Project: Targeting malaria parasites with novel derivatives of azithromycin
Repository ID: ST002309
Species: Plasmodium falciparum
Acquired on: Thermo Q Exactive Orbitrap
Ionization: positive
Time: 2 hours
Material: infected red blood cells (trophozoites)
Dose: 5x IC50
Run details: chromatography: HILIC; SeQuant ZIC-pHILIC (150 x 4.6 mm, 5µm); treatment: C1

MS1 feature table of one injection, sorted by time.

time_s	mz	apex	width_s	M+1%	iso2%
617	261.134	6.5e4	5	-	-
617	835.876	6.2e4	17	-	-
619	154.084	1.5e5	4	-	-
619	86.096	1.5e5	12	-	-
619	622.439	9.5e4	3	-	-
619	321.119	8.6e4	7	-	-
619	212.176	3.2e4	8	-	-
621	362.743	1.4e5	6	-	-
621	709.905	1.1e5	11	-	-
622	192.138	1.5e5	15	-	-
622	751.895	8.1e4	14	-	-
624	283.054	4.7e4	8	-	-
624	556.999	1.3e5	19	-	-
624	131.118	1.2e5	12	-	-
625	452.191	7.4e4	13	-	-
625	808.943	6.7e4	9	-	-
625	342.169	6.4e4	11	-	-
626	494.999	1.3e5	7	-	-
626	724.962	8.0e4	18	-	-
627	688.980	1.6e5	7	-	-
627	292.133	7.8e4	13	-	-
628	113.107	7.9e4	16	-	-
628	283.086	7.9e4	17	-	-
628	523.168	5.7e4	13	-	-
630	195.102	1.6e5	8	-	-
631	627.132	1.3e5	9	-	-
631	128.959	7.2e4	17	-	-
631	243.105	6.9e4	7	-	-
632	808.943	7.1e4	7	-	-
633	451.008	1.4e5	17	-	-
633	261.134	1.0e5	6	-	-
634	684.883	1.3e5	7	-	-
634	624.345	1.1e5	5	-	-
634	299.138	6.0e4	18	-	-
634	494.999	5.3e4	7	-	-
635	709.904	1.5e5	5	-	-
635	236.073	1.3e5	7	-	-
635	373.233	1.2e5	89	-	-
636	622.531	1.5e5	6	-	-
636	760.533	9.9e4	13	-	-
636	100.112	8.8e4	10	-	-
637	215.094	7.5e4	6	-	-
638	622.350	9.7e4	21	-	-
638	751.894	9.5e4	8	-	-
641	162.076	1.5e5	13	-	-
641	337.679	1.4e5	7	-	-
641	212.056	1.0e5	13	-	-
641	130.159	6.0e4	27	-	-
642	686.781	6.3e4	8	-	-
642	530.830	5.0e4	10	-	-
642	128.936	3.6e4	11	-	-
643	148.061	9.6e4	12	-	-
643	358.893	7.6e4	40	-	-
643	759.319	6.5e4	5	-	-
643	118.050	4.3e4	5	-	-
644	622.258	1.2e5	6	-	-
644	686.580	7.4e4	6	-	-
644	172.116	3.1e4	21	-	-
645	317.171	8.0e4	40	-	-
645	199.217	4.8e4	16	-	-
645	128.970	4.6e4	9	-	-
645	280.162	3.8e4	3	-	-
645	250.161	3.7e4	11	-	-
646	895.784	9.7e4	45	-	-
646	227.213	6.2e4	10	-	-
646	760.313	5.9e4	4	-	-
646	338.181	4.7e4	5	-	-
646	348.170	3.6e4	12	-	-
647	86.096	1.1e5	14	-	-
647	106.972	8.6e4	7	-	-
647	464.836	2.9e4	10	-	-
647	150.113	2.9e4	11	-	-
647	216.058	2.8e4	8	-	-
648	684.581	1.2e5	13	-	-
648	689.081	6.3e4	7	-	-
648	154.084	4.8e4	11	-	-
648	151.033	4.5e4	7	-	-
648	139.050	4.3e4	17	-	-
648	285.242	3.3e4	5	-	-
649	187.069	3.8e4	10	-	-
649	231.134	3.7e4	9	-	-
649	958.283	3.5e4	24	-	-
650	300.204	8.4e4	22	-	-
650	688.780	7.7e4	6	-	-
650	205.086	4.0e4	8	-	-
650	360.256	4.0e4	5	-	-
650	581.838	3.7e4	13	-	-
651	801.312	5.8e4	20	-	-
651	298.151	3.9e4	12	-	-
651	517.866	3.8e4	11	-	-
651	475.290	2.3e4	58	-	-
652	616.176	9.3e4	52	-	-
652	466.843	7.0e4	5	-	-
652	885.293	4.7e4	12	-	-
652	916.294	4.6e4	8	-	-
652	145.097	3.7e4	16	-	-
652	1042.267	3.5e4	10	-	-
652	453.464	3.2e4	6	-	-
653	227.114	1.6e5	31	-	-
653	503.011	6.5e4	5	-	-
